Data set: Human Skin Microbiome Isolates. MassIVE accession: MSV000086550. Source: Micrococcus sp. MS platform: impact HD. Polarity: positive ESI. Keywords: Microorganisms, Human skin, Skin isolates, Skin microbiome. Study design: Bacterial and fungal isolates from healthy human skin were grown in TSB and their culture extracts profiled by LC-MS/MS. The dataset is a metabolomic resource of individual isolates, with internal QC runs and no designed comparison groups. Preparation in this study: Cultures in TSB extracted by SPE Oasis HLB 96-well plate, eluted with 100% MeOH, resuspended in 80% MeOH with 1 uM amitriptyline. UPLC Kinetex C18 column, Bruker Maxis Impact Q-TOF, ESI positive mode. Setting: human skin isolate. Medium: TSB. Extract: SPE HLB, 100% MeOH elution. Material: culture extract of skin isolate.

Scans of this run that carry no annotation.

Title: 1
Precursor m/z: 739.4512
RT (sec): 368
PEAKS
'739.4534','100'
'198.9559','90'
'287.1871','11'
'497.2166','9'
'644.0081','8'
'216.9674','8'
'194.9817','7'
'645.0053','7'
'565.5233','5'
'603.5334','4'
'423.1810','4'
'737.4751','3'
'736.4589','3'
END

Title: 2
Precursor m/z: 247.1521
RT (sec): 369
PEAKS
'124.0618','100'
'148.0637','22'
'120.0540','15'
'165.0932','13'
'154.0513','12'
'107.0318','7'
'83.0336','6'
'70.0333','6'
'189.0915','5'
'98.0313','5'
'125.0657','5'
'245.1126','4'
END

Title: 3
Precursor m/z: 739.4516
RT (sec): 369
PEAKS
'739.4521','100'
'198.9565','84'
'644.0131','10'
'194.9843','9'
'475.2415','9'
'287.1811','8'
'497.2254','7'
'565.5150','6'
'603.5303','4'
'665.4230','3'
END

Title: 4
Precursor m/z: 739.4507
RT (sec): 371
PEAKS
'739.4528','100'
'198.9564','64'
'475.2413','8'
'644.0102','8'
'497.2162','7'
'423.1886','6'
'216.9689','6'
'194.9864','6'
'565.5264','5'
'566.5199','3'
'498.2255','3'
'341.2647','3'
'603.5292','3'
'476.2454','3'
'735.5128','3'
'645.0099','3'
END

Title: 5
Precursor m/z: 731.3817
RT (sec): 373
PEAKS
'731.3817','100'
'194.9845','26'
'714.3785','8'
'520.3008','6'
'729.4713','4'
'675.3253','4'
'644.0103','4'
'537.4927','3'
'715.3837','3'
'211.0614','3'
'676.3188','3'
'716.3721','2'
'535.4788','2'
'658.3159','2'
'521.2973','2'
'559.4678','2'
'251.1130','1'
'538.4886','1'
END

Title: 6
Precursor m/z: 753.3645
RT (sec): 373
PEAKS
'753.3643','100'
'751.4521','5'
'198.9570','5'
'579.5353','5'
'558.2767','3'
'523.4734','3'
'194.9864','2'
'415.1990','2'
'184.0566','2'
'283.2558','2'
'578.5196','2'
'250.1653','2'
END

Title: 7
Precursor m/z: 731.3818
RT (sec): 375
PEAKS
'731.3807','100'
'194.9846','34'
'520.2988','9'
'714.3845','6'
'537.4829','6'
'675.3235','5'
'211.0580','4'
'195.0648','4'
'195.9879','3'
'715.3942','3'
'184.0540','3'
'538.4854','3'
'644.0071','2'
'729.4571','2'
'341.2588','2'
'536.4785','2'
END

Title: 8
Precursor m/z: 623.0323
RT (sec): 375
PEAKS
'540.0046','100'
'623.0319','95'
'477.9852','39'
'558.0151','32'
'393.9641','23'
'475.9911','23'
'455.9820','22'
'413.9710','16'
'415.9663','15'
'331.9428','13'
'541.0051','10'
'351.9514','9'
'289.9320','7'
'353.9498','5'
'269.9222','5'
'457.9788','5'
'291.9251','5'
'333.9402','4'
'373.9558','4'
'125.9660','4'
'287.9365','4'
'311.9365','4'
END

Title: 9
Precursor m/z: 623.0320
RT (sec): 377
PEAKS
'540.0040','100'
'623.0318','94'
'477.9857','41'
'558.0147','33'
'393.9648','23'
'475.9901','23'
'455.9832','23'
'413.9704','17'
'415.9671','13'
'331.9442','12'
'541.0080','10'
'351.9514','8'
'289.9308','7'
'353.9464','5'
'457.9809','5'
'125.9658','5'
'269.9241','5'
'287.9368','4'
'373.9574','4'
'333.9390','4'
'290.9143','4'
END

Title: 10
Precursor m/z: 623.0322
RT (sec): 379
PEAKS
'540.0041','100'
'623.0313','95'
'477.9856','43'
'558.0148','34'
'475.9898','22'
'455.9820','21'
'393.9635','21'
'413.9706','14'
'331.9438','14'
'415.9661','13'
'541.0052','9'
'351.9514','9'
'457.9793','8'
'289.9319','7'
'290.9159','5'
'125.9659','5'
'269.9230','5'
'291.9265','5'
'329.9487','4'
'287.9343','4'
END

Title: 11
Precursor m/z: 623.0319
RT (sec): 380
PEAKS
'540.0041','100'
'623.0316','91'
'477.9862','38'
'558.0157','37'
'393.9639','24'
'475.9901','24'
'455.9825','19'
'415.9681','15'
'331.9438','14'
'413.9706','13'
'541.0064','10'
'351.9506','8'
'289.9317','6'
'457.9812','6'
'291.9254','5'
'353.9478','5'
'395.9580','5'
'329.9498','5'
'352.9373','5'
'290.9169','4'
'373.9569','4'
'478.9837','4'
END

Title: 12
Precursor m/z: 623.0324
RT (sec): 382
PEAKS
'623.0320','100'
'540.0030','99'
'477.9858','36'
'558.0148','32'
'393.9644','22'
'475.9891','21'
'455.9825','18'
'413.9714','16'
'415.9678','15'
'331.9435','11'
'351.9509','10'
'541.0077','9'
'457.9780','7'
'289.9320','6'
'353.9469','5'
'333.9389','5'
'125.9661','4'
'329.9488','4'
'373.9579','4'
END

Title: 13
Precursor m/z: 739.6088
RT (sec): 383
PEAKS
'381.2899','100'
'382.2940','30'
'198.9558','13'
'383.2962','4'
END

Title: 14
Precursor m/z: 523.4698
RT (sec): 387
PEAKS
'523.4705','100'
'95.0558','33'
'123.0904','23'
'109.0737','19'
'85.0695','16'
'207.1933','15'
'81.0371','14'
'83.0546','11'
'151.1253','8'
'479.2725','8'
'69.0366','7'
'137.1063','6'
'97.0717','6'
'71.0525','6'
'67.0205','5'
'225.2021','5'
'267.1133','5'
'111.0916','4'
END

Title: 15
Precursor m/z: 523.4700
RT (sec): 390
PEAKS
'523.4689','100'
'95.0559','33'
'81.0380','23'
'137.1080','22'
'109.0727','17'
'83.0545','14'
'123.0901','13'
'97.0731','11'
'111.0879','10'
'71.0526','8'
'521.3380','7'
'125.1057','7'
'85.0684','6'
'225.2070','5'
'69.0360','5'
END

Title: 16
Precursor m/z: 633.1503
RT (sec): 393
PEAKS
'633.1508','100'
'357.0635','4'
'284.9945','3'
'301.0450','3'
'356.0649','3'
'300.0551','3'
'223.0464','2'
'355.0578','2'
'225.0446','2'
'299.0486','2'
'194.9809','1'
'286.9971','1'
'358.0638','1'
'439.3708','1'
'375.0786','1'
'224.0459','1'
'361.0170','1'
END

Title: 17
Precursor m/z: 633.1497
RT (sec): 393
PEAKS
'633.1501','100'
'357.0591','6'
'225.0422','3'
'223.0454','3'
'286.9951','3'
'301.0477','3'
'355.0594','2'
'299.0520','2'
'356.0603','2'
'359.0161','2'
'360.0228','2'
'194.9840','2'
'300.0508','2'
'285.9977','1'
'284.9968','1'
'266.9816','1'
'358.0595','1'
'224.0506','1'
'227.0247','1'
'73.0145','1'
END

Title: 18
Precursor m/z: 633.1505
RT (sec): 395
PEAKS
'633.1499','100'
'357.0591','7'
'223.0482','4'
'355.0648','4'
'356.0588','4'
'299.0486','3'
'286.9948','3'
'300.0525','3'
'301.0486','3'
'372.0958','2'
'361.0230','2'
'358.0614','1'
'194.9833','1'
'285.0016','1'
'359.0226','1'
'373.0868','1'
'225.0274','1'
'285.9986','1'
'268.9852','1'
'329.2294','1'
'224.0494','1'
'226.0282','1'
END

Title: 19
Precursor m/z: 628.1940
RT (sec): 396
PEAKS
'355.0607','100'
'299.0495','45'
'284.9977','42'
'223.0476','37'
'356.0627','34'
'359.0200','26'
'225.0279','21'
'357.0589','19'
'371.0929','15'
'281.0395','14'
'300.0520','13'
'301.0491','12'
'360.0196','10'
'224.0470','9'
'285.9996','9'
'625.0361','9'
'266.9847','8'
'73.0145','8'
'149.0231','8'
'429.0827','6'
'341.0061','6'
'358.0618','6'
END

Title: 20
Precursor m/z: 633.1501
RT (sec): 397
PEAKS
'633.1504','100'
'357.0616','7'
'301.0478','6'
'194.9814','5'
'300.0521','4'
'299.0479','4'
'227.0259','4'
'355.0662','4'
'358.0628','4'
'356.0614','3'
'631.5096','3'
'373.0923','3'
'225.0271','3'
'224.0496','3'
'286.9979','3'
'283.0435','3'
'223.0440','3'
'631.4474','2'
'284.9982','2'
'329.2344','2'
'303.0488','2'
'286.0000','2'
END

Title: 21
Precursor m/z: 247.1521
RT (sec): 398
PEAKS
'124.0610','100'
'148.0640','24'
'107.0318','11'
'120.0541','11'
'125.0671','10'
'154.0511','7'
'165.0898','5'
'98.0296','5'
'189.0952','4'
END

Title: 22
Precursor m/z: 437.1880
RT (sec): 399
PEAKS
'437.1854','100'
'435.2544','5'
'165.0304','4'
'303.1075','4'
'195.0804','4'
END

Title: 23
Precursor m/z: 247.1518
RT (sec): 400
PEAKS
'124.0608','100'
'148.0642','23'
'120.0535','11'
'154.0524','8'
'107.0329','8'
'165.0925','6'
'125.0643','5'
'83.0300','4'
'189.0923','4'
'103.0256','3'
END

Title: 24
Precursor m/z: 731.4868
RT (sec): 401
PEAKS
'194.9845','100'
'731.4823','19'
'537.4827','15'
'196.9871','6'
'538.4862','6'
'729.4707','4'
'728.4928','4'
'728.9982','4'
'535.4737','4'
'560.4714','3'
'559.4679','3'
'195.9862','3'
END

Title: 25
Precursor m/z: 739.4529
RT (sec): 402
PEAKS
'739.4525','100'
'198.9561','82'
'216.9704','13'
'475.2344','12'
'194.9820','11'
'565.5239','9'
'287.1829','8'
'551.5002','7'
'497.2128','6'
'423.1838','5'
'199.9599','5'
'176.9682','4'
'644.0096','4'
'190.8804','4'
'476.2360','4'
'737.4316','3'
'737.4966','3'
'498.2175','3'
'200.9614','3'
END

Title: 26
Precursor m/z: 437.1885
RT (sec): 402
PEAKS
'437.1884','100'
'145.0779','6'
'301.0986','5'
END

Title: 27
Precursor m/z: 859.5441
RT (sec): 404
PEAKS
'859.5432','100'
'739.4535','2'
'194.9842','1'
'523.4706','1'
'198.9581','1'
'741.4557','1'
END

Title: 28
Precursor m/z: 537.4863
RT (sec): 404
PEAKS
'495.2986','100'
'256.2513','26'
'496.2974','25'
'311.2826','20'
'537.4815','17'
'284.2824','14'
'257.2525','13'
'282.2671','12'
'283.2504','8'
'497.3071','7'
'393.2913','7'
'137.1069','6'
'535.3301','6'
'123.0882','6'
'355.0573','5'
'264.2564','5'
'262.2366','5'
END

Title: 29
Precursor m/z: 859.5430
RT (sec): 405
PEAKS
'859.5442','100'
'739.4544','2'
'740.4520','1'
'369.2569','1'
'370.2658','1'
'697.4946','1'
END

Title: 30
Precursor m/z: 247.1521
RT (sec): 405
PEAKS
'124.0609','100'
'148.0628','19'
'120.0544','13'
'107.0334','12'
'165.0916','10'
'125.0650','7'
'154.0511','5'
END

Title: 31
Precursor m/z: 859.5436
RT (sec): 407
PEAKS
'859.5427','100'
'739.4529','2'
'740.4491','1'
'856.2074','1'
END

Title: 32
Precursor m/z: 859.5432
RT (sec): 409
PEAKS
'859.5443','100'
'857.1964','1'
'856.2109','1'
'523.4717','1'
'740.4547','1'
'739.4597','1'
'198.9590','1'
END

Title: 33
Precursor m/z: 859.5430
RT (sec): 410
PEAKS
'859.5413','100'
'857.2037','4'
'740.4584','3'
'194.9844','3'
'198.9548','2'
'739.4466','2'
'689.4567','2'
'505.1598','2'
'856.2075','2'
END

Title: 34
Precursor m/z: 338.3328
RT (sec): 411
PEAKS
'83.0544','100'
'97.0722','84'
'135.0923','70'
'95.0563','67'
'121.0753','67'
'107.0574','59'
'338.3332','55'
'81.0381','54'
'114.0639','52'
'149.1091','47'
'97.0354','46'
'100.0464','44'
'93.0398','42'
'111.0535','38'
'163.1272','37'
'109.0735','36'
'303.2916','34'
'69.0367','32'
'125.0704','32'
'128.0810','29'
'111.0894','27'
'296.3197','25'
END

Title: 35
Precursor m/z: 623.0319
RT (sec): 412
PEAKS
'540.0043','100'
'623.0313','94'
'477.9852','38'
'558.0148','33'
'475.9896','20'
'393.9646','19'
'455.9832','19'
'413.9703','14'
'415.9661','13'
'331.9435','9'
'541.0079','9'
'351.9519','8'
'457.9789','7'
'289.9316','6'
'395.9592','4'
'269.9243','4'
'311.9373','4'
'353.9466','4'
END

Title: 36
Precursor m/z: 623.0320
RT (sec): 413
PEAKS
'540.0047','100'
'623.0319','91'
'477.9863','34'
'558.0142','32'
'393.9638','24'
'475.9894','24'
'455.9825','18'
'413.9711','16'
'415.9670','13'
'331.9444','13'
'351.9518','9'
'541.0060','9'
'289.9315','7'
'269.9236','6'
'352.9370','5'
'457.9790','5'
'353.9472','5'
'290.9155','5'
'287.9338','4'
'333.9413','4'
'395.9607','4'
END

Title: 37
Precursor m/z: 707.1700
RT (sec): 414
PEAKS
'707.1706','100'
'537.4835','14'
'194.9846','9'
'355.0620','5'
'357.0606','5'
'538.4896','4'
'299.0502','3'
'356.0644','3'
'359.0190','2'
'223.0463','2'
'286.9955','2'
'137.1091','2'
'373.0936','2'
'510.4567','2'
'358.0532','2'
'361.0190','2'
'301.0527','2'
'300.0544','2'
'431.0814','2'
'225.0269','2'
'224.0492','2'
'97.0720','1'
END

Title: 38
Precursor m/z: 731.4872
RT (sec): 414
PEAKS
'194.9845','100'
'537.4855','18'
'731.4841','17'
'538.4868','8'
'195.9873','6'
'559.4620','4'
'729.4685','3'
END

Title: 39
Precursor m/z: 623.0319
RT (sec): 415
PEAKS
'540.0045','100'
'623.0318','87'
'477.9844','41'
'558.0148','34'
'475.9901','24'
'393.9635','23'
'455.9825','22'
'413.9704','14'
'331.9430','14'
'415.9659','12'
'541.0062','10'
'351.9505','9'
'289.9303','7'
'457.9778','7'
'353.9470','6'
'395.9586','5'
'125.9655','5'
'291.9263','5'
'290.9182','5'
'269.9252','5'
'333.9406','4'
'329.9483','4'
END

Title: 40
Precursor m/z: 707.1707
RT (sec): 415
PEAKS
'707.1709','100'
'537.4866','13'
'194.9854','8'
'357.0589','7'
'355.0617','4'
'538.4861','3'
'361.0162','3'
'301.0432','3'
'356.0655','3'
'358.0627','2'
'223.0475','2'
'300.0475','2'
'299.0513','2'
'359.0200','2'
'431.0846','2'
'429.0854','1'
'287.0024','1'
'225.0442','1'
'225.0304','1'
'373.0887','1'
'109.0735','1'
'535.4692','1'
END

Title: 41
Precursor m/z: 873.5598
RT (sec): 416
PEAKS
'873.5600','100'
'739.4427','1'
'194.9850','1'
'707.1631','1'
'198.9561','1'
'645.3454','1'
END

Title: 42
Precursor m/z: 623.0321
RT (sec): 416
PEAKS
'540.0037','100'
'623.0316','94'
'477.9849','38'
'558.0136','31'
'393.9637','25'
'455.9820','21'
'475.9904','21'
'413.9703','16'
'415.9668','13'
'331.9446','13'
'541.0067','11'
'351.9526','8'
'289.9307','8'
'291.9281','6'
'457.9787','5'
'287.9361','5'
'269.9232','5'
'329.9510','4'
'290.9165','4'
'333.9384','4'
'353.9453','4'
'373.9569','4'
END

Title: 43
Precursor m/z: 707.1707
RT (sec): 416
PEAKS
'707.1705','100'
'537.4875','15'
'194.9840','9'
'538.4897','6'
'357.0609','5'
'356.0655','5'
'355.0632','5'
'299.0512','4'
'223.0461','3'
'359.0211','3'
'361.0181','3'
'301.0505','3'
'284.9987','3'
'360.0217','3'
'286.9926','2'
'224.0457','2'
'300.0521','2'
'523.4667','2'
'431.0859','2'
'95.0571','2'
'535.4681','2'
'373.0865','2'
END

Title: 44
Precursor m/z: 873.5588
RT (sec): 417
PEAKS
'873.5590','100'
'194.9852','1'
'707.1661','1'
END

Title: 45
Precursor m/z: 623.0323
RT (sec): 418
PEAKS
'540.0034','100'
'623.0314','92'
'477.9861','40'
'558.0156','31'
'393.9634','23'
'455.9833','22'
'475.9897','22'
'413.9709','15'
'415.9662','14'
'331.9431','12'
'541.0067','9'
'351.9513','9'
'289.9314','7'
'457.9777','6'
'353.9464','5'
'287.9350','5'
'290.9149','5'
'395.9590','4'
'269.9234','4'
'247.9167','4'
'373.9546','4'
'125.9665','4'
END

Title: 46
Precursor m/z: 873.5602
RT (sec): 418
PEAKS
'873.5582','100'
'194.9829','1'
'703.4681','1'
'739.4536','1'
END

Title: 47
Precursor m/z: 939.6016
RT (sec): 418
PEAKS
'939.6005','100'
'937.5817','6'
'873.5690','3'
'528.2997','1'
'739.4524','1'
'471.2342','1'
'874.5632','1'
'415.1625','1'
'472.2282','1'
'198.9557','1'
'527.2894','1'
'661.4059','1'
'179.0498','1'
END

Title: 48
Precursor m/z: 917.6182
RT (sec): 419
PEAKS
'415.1699','100'
'527.2987','94'
'471.2331','93'
'259.1547','48'
'528.3010','33'
'581.2330','29'
'472.2362','24'
'563.2259','24'
'416.1718','23'
'637.3007','19'
'731.4182','16'
'619.2879','16'
'675.3558','16'
'583.3603','11'
'638.3002','11'
'582.2405','11'
'693.3610','8'
'260.1597','7'
'620.2851','7'
'219.1587','7'
'676.3604','7'
'732.4241','6'
END

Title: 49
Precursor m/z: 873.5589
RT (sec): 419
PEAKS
'873.5595','100'
END

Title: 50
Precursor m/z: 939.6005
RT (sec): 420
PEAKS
'939.5999','100'
'873.5565','16'
'937.5857','15'
'874.5612','4'
'739.4457','3'
'198.9548','2'
'441.2928','2'
'523.4629','2'
END

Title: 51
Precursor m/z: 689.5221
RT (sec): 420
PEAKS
'686.4410','100'
'369.2559','43'
'145.0259','36'
'194.9844','34'
'355.2389','29'
'687.4365','24'
'211.1871','20'
'123.0904','20'
'127.0139','19'
'109.0742','18'
'373.2502','17'
'356.2426','17'
'109.0016','15'
'523.4696','15'
'137.1077','14'
'387.2656','14'
'97.0714','12'
'193.1768','11'
'125.1063','9'
'81.0373','9'
'370.2582','9'
'285.2283','9'
END

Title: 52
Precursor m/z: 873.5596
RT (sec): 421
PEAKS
'873.5584','100'
'194.9836','2'
'703.4437','1'
'739.4450','1'
'704.4462','1'
'370.2640','1'
'198.9592','1'
'753.4669','1'
END

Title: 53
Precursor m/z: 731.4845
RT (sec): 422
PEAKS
'194.9840','100'
'537.4845','15'
'731.4860','14'
'538.4869','6'
'195.9884','4'
'559.4652','3'
'475.2418','3'
'687.4528','3'
END

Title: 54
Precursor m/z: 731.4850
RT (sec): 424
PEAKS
'194.9842','100'
'731.4857','20'
'537.4861','19'
'538.4900','8'
'559.4681','5'
'687.4407','3'
'195.9869','3'
END

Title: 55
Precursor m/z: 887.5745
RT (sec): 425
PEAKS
'887.5744','100'
'194.9841','3'
'717.4692','1'
'523.4715','1'
END

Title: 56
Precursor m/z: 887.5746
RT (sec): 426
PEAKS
'887.5748','100'
'194.9836','1'
'717.4684','1'
'571.3126','1'
END

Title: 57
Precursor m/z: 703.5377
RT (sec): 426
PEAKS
'369.2559','100'
'194.9844','51'
'145.0259','51'
'387.2662','40'
'225.2053','33'
'370.2584','29'
'127.0136','29'
'299.2470','24'
'207.1943','21'
'137.1083','21'
'109.0007','21'
'123.0902','18'
'95.0561','17'
'151.1256','16'
'111.0902','15'
'388.2705','15'
'109.0734','14'
'84.9978','13'
'97.0715','13'
'243.2182','13'
'125.1055','10'
'83.0540','9'
END

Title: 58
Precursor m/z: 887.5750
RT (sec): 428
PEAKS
'887.5753','100'
'194.9851','1'
END

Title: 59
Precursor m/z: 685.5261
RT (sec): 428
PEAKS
'299.2473','100'
'369.2565','99'
'300.2515','25'
'370.2585','24'
'327.2448','21'
'95.0557','21'
'109.0020','19'
'207.1934','15'
'127.0147','14'
'194.9827','13'
'510.4544','13'
'183.0462','13'
'123.0899','13'
'81.0402','11'
'225.2042','11'
'109.0742','9'
'682.6286','9'
'83.0547','7'
'111.0903','7'
'511.4634','7'
'311.2816','7'
'297.2363','7'
END

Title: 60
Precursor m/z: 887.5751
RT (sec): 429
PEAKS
'887.5750','100'
'194.9845','2'
'370.2631','1'
'718.4805','1'
'523.4739','1'
END

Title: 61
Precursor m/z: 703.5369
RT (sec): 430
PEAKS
'369.2556','100'
'194.9835','70'
'145.0259','39'
'127.0146','26'
'225.2043','24'
'387.2664','22'
'299.2471','22'
'109.0004','20'
'370.2593','20'
'123.0905','19'
'137.1079','18'
'509.4537','15'
'95.0558','14'
'207.1929','13'
'97.0719','12'
'111.0894','12'
'151.1258','11'
'109.0737','10'
'84.9964','10'
'388.2704','9'
'96.9997','7'
'83.0542','7'
END

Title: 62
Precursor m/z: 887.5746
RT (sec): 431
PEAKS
'887.5748','100'
'194.9844','2'
'717.4675','1'
END

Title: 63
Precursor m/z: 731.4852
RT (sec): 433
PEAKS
'194.9842','100'
'731.4850','18'
'537.4858','16'
'538.4845','7'
'687.4414','6'
'195.9882','5'
'686.4393','3'
END
